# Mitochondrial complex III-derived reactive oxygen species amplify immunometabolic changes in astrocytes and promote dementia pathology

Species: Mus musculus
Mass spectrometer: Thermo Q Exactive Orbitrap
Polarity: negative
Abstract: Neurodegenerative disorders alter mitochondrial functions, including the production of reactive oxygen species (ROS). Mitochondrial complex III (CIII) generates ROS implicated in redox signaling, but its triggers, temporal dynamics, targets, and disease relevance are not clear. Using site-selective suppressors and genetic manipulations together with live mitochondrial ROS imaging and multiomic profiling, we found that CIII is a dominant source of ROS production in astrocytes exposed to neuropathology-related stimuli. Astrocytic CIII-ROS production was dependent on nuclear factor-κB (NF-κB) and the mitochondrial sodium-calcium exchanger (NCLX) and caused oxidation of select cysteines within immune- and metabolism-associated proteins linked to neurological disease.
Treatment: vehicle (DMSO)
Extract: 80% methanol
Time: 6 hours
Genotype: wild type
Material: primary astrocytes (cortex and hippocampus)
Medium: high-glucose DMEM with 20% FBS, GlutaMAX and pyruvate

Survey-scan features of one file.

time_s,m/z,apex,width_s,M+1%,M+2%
617,135.971,5.7e4,12,-,-
617,122.036,5.5e4,5,-,-
617,140.994,5.3e4,6,-,-
618,194.906,1.6e5,8,-,-
618,301.058,1.5e5,6,-,-
618,134.895,1.3e5,4,-,-
618,139.017,9.8e4,8,-,-
618,184.061,9.3e4,18,-,-
618,179.014,7.2e4,24,-,-
618,187.097,6.5e4,24,-,-
618,374.093,6.3e4,6,-,-
618,204.026,6.2e4,6,-,-
618,164.035,5.8e4,14,-,-
618,126.056,5.6e4,20,-,-
618,115.051,5.0e4,16,-,-
620,135.045,3.5e5,24,-,-
620,165.971,3.5e5,5,-,-
620,156.912,1.9e5,11,-,-
620,116.972,1.8e5,7,-,-
620,212.021,1.2e5,6,-,-
620,79.957,1.2e5,6,-,-
620,140.072,9.8e4,16,-,-
620,237.061,6.4e4,13,-,-
620,158.082,6.2e4,14,-,-
620,168.030,5.2e4,6,-,-
620,139.007,4.9e4,11,-,-
620,165.055,4.4e4,9,-,-
621,127.051,3.5e5,6,-,-
621,436.112,2.9e5,7,-,-
621,405.118,2.3e5,4,-,-
621,503.166,2.2e5,5,-,-
621,290.973,1.7e5,4,-,-
622,190.039,3.3e5,6,-,-
622,293.010,3.1e5,6,-,-
622,165.019,3.1e5,5,-,-
622,279.076,2.8e5,6,-,-
622,217.015,2.6e5,7,-,-
622,114.056,2.2e5,15,-,-
622,479.116,2.0e5,6,-,-
622,286.978,1.9e5,18,-,-
622,141.019,1.9e5,5,-,-
622,306.968,1.8e5,6,-,-
622,197.940,1.6e5,6,-,-
622,192.051,1.5e5,7,-,-
622,216.945,1.4e5,5,-,-
622,418.000,1.4e5,16,-,-
622,295.007,1.4e5,5,-,-
622,312.027,1.3e5,6,-,-
622,132.900,1.2e5,5,-,-
622,379.100,1.2e5,6,-,-
622,239.925,1.1e5,5,-,-
622,263.070,8.6e4,6,-,-
622,360.010,6.4e4,7,-,-
622,149.024,5.2e4,8,-,-
623,361.006,3.6e5,6,-,-
623,241.029,3.2e5,8,-,-
623,282.033,2.2e5,5,-,-
623,227.103,1.9e5,13,-,-
623,205.052,1.7e5,5,-,-
623,155.934,1.4e5,6,-,-
623,154.027,6.2e4,7,-,-
623,97.973,5.0e4,5,-,-
624,135.884,1.1e5,9,-,-
624,177.981,1.0e5,11,-,-
624,123.992,6.3e4,9,-,-
626,178.978,3.3e5,59,-,-
626,123.949,2.6e5,14,-,-
626,301.982,1.7e5,13,-,-
626,125.001,1.3e5,21,-,-
626,246.982,1.0e5,9,-,-
627,74.940,3.9e5,22,-,-
627,144.970,3.7e5,8,-,-
627,364.118,2.7e5,14,-,-
627,397.006,1.9e5,10,-,-
627,354.985,1.8e5,8,-,-
627,221.924,1.7e5,14,-,-
627,250.976,1.4e5,19,-,-
627,497.657,1.1e5,7,-,-
627,206.103,9.0e4,8,-,-
628,124.043,4.5e5,12,-,-
628,219.927,4.3e5,15,-,-
628,316.080,2.8e5,11,-,-
628,123.972,2.7e5,9,-,-
628,125.946,2.6e5,10,-,-
628,213.017,1.7e5,19,-,-
628,288.067,1.5e5,12,-,-
628,108.920,1.5e5,10,-,-
629,251.017,4.9e5,9,-,-
629,89.969,4.6e5,21,-,-
629,145.049,4.2e5,10,-,-
629,197.973,4.2e5,20,-,-
629,145.045,2.9e5,19,-,-
629,356.982,2.4e5,5,-,-
629,84.045,2.1e5,10,-,-
629,329.482,1.8e5,27,-,-
629,159.984,1.7e5,12,-,-
629,624.064,7.1e4,5,-,-
629,499.654,6.7e4,7,-,-
629,106.980,6.1e4,9,-,-
630,286.070,4.1e5,13,-,-
630,199.019,2.9e5,14,-,-
630,499.050,2.7e5,8,-,-
630,236.077,2.2e5,9,-,-
630,521.032,2.1e5,8,-,-
630,303.979,2.0e5,5,-,-
630,328.061,1.9e5,8,-,-
630,72.993,1.8e5,16,-,-
630,200.951,1.8e5,27,-,-
630,413.134,1.6e5,7,-,-
630,173.968,1.6e5,8,-,-
630,289.116,1.4e5,10,-,-
630,355.984,1.3e5,7,-,-
630,384.077,7.2e4,8,-,-
630,72.045,6.0e4,5,-,-
630,498.989,5.7e4,15,-,-
631,328.022,4.2e5,12,-,-
631,543.001,2.7e5,8,32,-
631,412.071,2.7e5,10,-,-
631,398.002,2.6e5,9,-,-
631,106.923,2.0e5,10,-,-
631,139.004,1.9e5,8,-,-
631,142.038,1.8e5,6,-,-
631,534.552,1.8e5,6,-,-
632,174.964,4.5e5,32,-,-
632,382.074,3.6e5,10,-,-
632,74.024,2.6e5,7,-,-
632,188.104,2.6e5,10,-,-
632,166.975,2.4e5,12,-,-
632,71.013,2.2e5,5,-,-
632,156.931,2.1e5,38,-,-
632,381.000,2.0e5,7,-,-
632,564.056,1.9e5,5,-,-
632,173.082,9.3e4,8,-,-
632,438.114,7.2e4,8,-,-
632,466.122,6.9e4,9,-,-
632,107.025,6.7e4,8,-,-
632,436.889,6.2e4,16,-,-
634,199.001,4.4e5,12,-,-
634,417.060,3.7e5,10,20,-
634,97.041,3.0e5,10,-,-
634,80.975,2.8e5,28,-,-
634,273.000,2.4e5,18,-,-
634,330.481,2.1e5,19,-,-
634,330.019,2.0e5,12,-,-
634,182.035,1.7e5,8,-,-
635,231.098,4.5e5,15,-,-
635,203.020,4.1e5,14,-,-
635,349.076,3.5e5,10,-,-
635,152.996,2.5e5,19,-,-
635,170.045,2.4e5,14,-,-
635,112.015,2.1e5,108,-,-
635,292.058,1.8e5,9,-,-
635,218.940,1.8e5,14,-,-
635,205.017,1.6e5,29,-,-
635,260.918,1.3e5,3,-,-
635,103.004,4.8e4,10,-,-
636,239.985,4.8e5,18,-,-
636,241.982,3.5e5,16,-,-
636,260.979,2.2e5,8,-,-
636,258.982,2.0e5,7,-,-
636,351.074,1.6e5,9,-,-
636,258.975,1.5e5,19,-,-
636,409.985,1.3e5,15,-,-
636,331.479,1.1e5,16,-,-
636,199.970,6.1e4,11,-,-
636,388.024,6.0e4,5,-,-
637,128.010,4.6e5,62,-,-
637,166.836,2.7e5,7,-,-
637,134.865,2.2e5,31,-,-
637,203.008,1.7e5,18,-,-
637,205.931,1.5e5,6,-,-
637,185.981,1.3e5,6,-,-
637,837.337,1.1e5,8,-,-
638,227.913,4.6e5,8,-,-
638,225.915,3.6e5,9,-,-
638,233.934,1.6e5,27,-,-
638,130.884,1.6e5,7,-,-
638,220.938,1.1e5,22,-,-
638,292.103,9.4e4,6,-,-
638,390.022,8.3e4,5,-,-
638,462.988,7.4e4,9,-,-
638,180.827,7.4e4,6,-,-
638,440.872,4.0e4,8,-,-
640,168.043,2.8e5,14,-,-
640,182.825,1.3e5,7,-,-
640,162.020,1.3e5,103,-,-
640,235.986,1.1e5,7,-,-
640,136.881,1.1e5,12,-,-
640,268.901,1.0e5,19,-,-
640,207.009,9.1e4,9,-,-
640,836.005,8.9e4,12,-,-
640,136.863,8.3e4,11,-,-
640,233.988,7.8e4,7,-,-
640,838.002,7.6e4,8,-,-
640,292.946,6.9e4,8,-,-
641,138.875,4.5e5,15,-,-
641,257.924,2.4e5,21,-,-
641,82.972,1.4e5,28,-,-
641,302.928,9.7e4,12,-,-
641,250.945,9.5e4,20,-,-
641,255.938,8.5e4,13,-,-
642,288.877,2.7e5,18,-,-
642,128.887,1.6e5,13,-,-
642,140.873,1.4e5,13,-,-
642,246.982,6.9e4,6,-,-
642,433.895,6.7e4,11,-,-
642,127.040,5.1e4,9,-,-
643,136.877,4.5e5,16,-,-
643,286.880,3.1e5,18,-,-
643,130.884,1.7e5,13,-,-
643,135.884,1.0e5,13,-,-
643,347.890,8.2e4,7,-,-
643,695.331,4.5e4,7,-,-
643,85.029,4.5e4,12,-,-
644,132.868,3.5e5,33,-,-
644,232.924,2.8e5,28,-,-
644,259.920,1.8e5,14,-,-
644,130.893,1.4e5,15,-,-
644,277.931,1.3e5,18,-,-
644,434.892,1.2e5,18,-,-
644,380.905,1.2e5,25,-,-
644,171.020,6.7e4,11,-,-
644,277.069,6.6e4,5,-,-
644,128.899,6.6e4,9,-,-
644,328.924,6.3e4,7,-,-
644,130.929,4.8e4,8,-,-
644,128.931,3.9e4,9,-,-
645,155.911,4.6e5,21,-,-
645,128.897,1.7e5,13,-,-
645,275.935,1.6e5,21,-,-
645,166.029,1.3e5,11,-,-
645,216.964,8.4e4,13,-,-
645,379.909,6.8e4,6,-,-
647,264.109,4.2e5,13,-,-
647,157.908,3.9e5,15,-,-
647,346.890,3.9e5,18,-,-
647,348.888,2.0e5,20,-,-
647,168.832,1.8e5,34,-,-
647,158.939,1.4e5,20,-,-
647,356.915,1.4e5,18,-,-
647,334.912,1.1e5,13,-,-
647,150.034,9.9e4,11,-,-
647,158.909,8.6e4,13,-,-
647,144.870,7.0e4,14,-,-
647,355.918,6.9e4,13,-,-
647,248.054,6.7e4,11,-,-
648,96.922,4.4e5,21,-,-
648,192.889,4.2e5,16,-,-
648,113.036,4.0e5,15,-,-
648,253.941,3.7e5,26,-,-
648,662.101,3.3e5,13,33,-
648,215.043,2.7e5,13,-,-
648,215.024,2.3e5,5,-,-
648,219.045,2.1e5,14,-,-
648,633.976,2.0e5,9,-,-
648,300.085,1.9e5,9,-,-
648,219.034,1.4e5,13,-,-
648,139.015,1.3e5,124,-,-
648,159.905,9.2e4,13,-,-
648,146.866,7.6e4,13,-,-
649,134.943,3.4e5,21,-,-
649,143.046,2.7e5,12,-,-
649,756.024,2.3e5,12,41,82
649,216.045,2.3e5,14,-,-
649,635.973,1.4e5,9,-,-
649,194.886,1.3e5,12,-,-
649,110.899,1.3e5,20,-,-
649,315.904,1.2e5,19,-,-
649,78.959,1.1e5,20,-,-
649,196.072,9.4e4,11,-,-
649,406.901,9.2e4,13,-,-
649,154.028,8.6e4,11,-,-
649,335.902,8.3e4,9,-,-
650,166.835,4.2e5,33,-,-
650,311.912,3.6e5,28,-,-
650,311.965,2.8e5,9,-,-
650,154.869,2.8e5,21,-,-
650,236.928,2.5e5,22,-,-
650,246.057,2.4e5,21,-,-
650,318.022,1.7e5,7,-,-
650,720.060,1.5e5,13,-,-
650,173.968,1.4e5,15,-,-
650,298.028,1.4e5,11,-,-
650,386.038,1.2e5,6,-,-
650,206.049,1.0e5,7,-,-
650,316.026,9.4e4,9,-,-
650,226.096,9.1e4,8,-,-
650,202.119,8.6e4,7,-,-
650,154.020,8.2e4,6,-,-
650,154.915,8.1e4,14,-,-
650,154.057,6.9e4,20,-,-
651,299.024,4.8e5,9,-,-
651,167.947,4.7e5,8,-,-
651,116.046,4.6e5,11,-,-
651,169.944,3.4e5,8,-,-
651,135.945,3.3e5,21,-,-
651,411.088,2.9e5,8,-,-
651,348.087,2.6e5,13,-,-
651,190.039,2.5e5,17,-,-
651,159.845,2.3e5,12,-,-
651,271.995,2.2e5,8,-,-
651,389.038,2.2e5,9,-,-
651,176.961,2.2e5,14,-,-
651,137.035,2.1e5,98,-,-
651,152.023,2.0e5,11,-,-
651,208.009,1.6e5,12,-,-
651,110.001,1.5e5,7,-,-
651,331.962,1.4e5,9,-,-
651,286.070,1.4e5,15,-,-
651,142.910,1.4e5,11,-,-
651,114.056,1.3e5,52,-,-
651,156.066,1.2e5,44,-,-
651,137.940,1.2e5,24,-,-
651,154.055,1.1e5,17,-,-
651,153.937,1.1e5,14,-,-
651,173.082,1.1e5,17,-,-
651,171.942,1.1e5,5,-,-
651,154.068,1.0e5,18,-,-
651,155.934,9.9e4,20,-,-
651,273.992,9.6e4,8,-,-
651,580.164,8.7e4,20,-,-
651,132.057,7.8e4,43,-,-
651,203.056,7.1e4,21,-,-
652,321.130,3.4e5,12,-,-
652,387.040,2.2e5,9,-,-
652,137.892,1.7e5,26,-,-
652,108.902,1.7e5,19,-,-
652,269.014,1.6e5,7,-,-
652,152.883,1.4e5,19,-,-
652,127.076,1.3e5,13,-,-
652,303.996,1.2e5,6,-,-
652,177.981,1.0e5,41,-,-
652,361.045,9.8e4,9,-,-
652,169.098,9.5e4,20,-,-
652,136.051,9.3e4,19,-,-
652,395.999,9.2e4,6,-,-
652,162.023,8.3e4,13,-,-
652,76.780,7.9e4,6,-,-
652,215.046,6.5e4,7,-,-
654,429.104,3.9e5,9,-,-
654,98.949,3.8e5,21,-,-
654,391.076,3.4e5,11,-,-
654,171.066,3.4e5,12,-,-
654,416.178,3.3e5,11,-,-
654,285.986,3.2e5,8,-,-
654,180.088,3.2e5,11,-,-
654,336.898,2.4e5,25,-,-
654,263.124,2.3e5,8,-,-
654,104.006,2.2e5,9,-,-
654,104.028,2.2e5,7,-,-
654,231.027,2.1e5,14,-,-
654,487.050,2.1e5,8,-,-
654,150.886,2.0e5,13,-,-
654,161.981,1.8e5,13,-,-
654,140.913,1.8e5,12,-,-
654,218.049,1.4e5,8,-,-
654,124.051,1.4e5,100,-,-
654,857.346,1.2e5,7,-,-
654,122.036,1.2e5,13,-,-
654,317.118,1.2e5,15,-,-
654,367.926,1.1e5,6,-,-
654,233.024,8.7e4,12,-,-
654,396.114,8.6e4,8,-,-
654,489.047,8.3e4,6,-,-
654,134.036,8.1e4,15,-,-
654,148.051,8.0e4,27,-,-
654,201.077,7.7e4,28,-,-
654,135.971,6.5e4,39,-,-
655,152.872,4.2e5,22,-,-
655,194.906,3.4e5,11,-,-
655,379.100,2.9e5,12,-,-
655,300.039,2.5e5,18,-,-
655,137.986,2.2e5,24,-,-
655,329.965,2.2e5,11,-,-
655,339.086,1.7e5,9,-,-
655,100.946,1.6e5,17,-,-
655,287.911,1.6e5,12,-,-
655,287.981,1.3e5,8,-,-
655,147.041,1.2e5,8,-,-
655,199.978,1.0e5,9,-,-
655,393.073,1.0e5,8,-,-
655,571.228,1.0e5,8,75,-
656,288.909,4.3e5,11,-,-
656,237.124,3.4e5,19,-,-
656,201.952,3.0e5,9,-,-
656,451.086,2.9e5,9,-,-
656,245.052,2.9e5,12,-,-
656,293.099,2.7e5,9,-,-
656,102.020,2.5e5,59,-,-
656,132.900,2.1e5,28,-,-
656,133.014,2.0e5,24,-,-
656,168.836,1.7e5,13,-,-
656,174.954,1.3e5,12,-,-
656,256.919,1.3e5,7,-,-
656,172.830,1.1e5,21,-,-
656,319.969,8.3e4,6,-,-
656,187.097,8.1e4,46,-,-
656,163.978,7.2e4,12,-,-
657,376.101,4.8e5,13,18,-
657,197.808,3.8e5,5,-,-
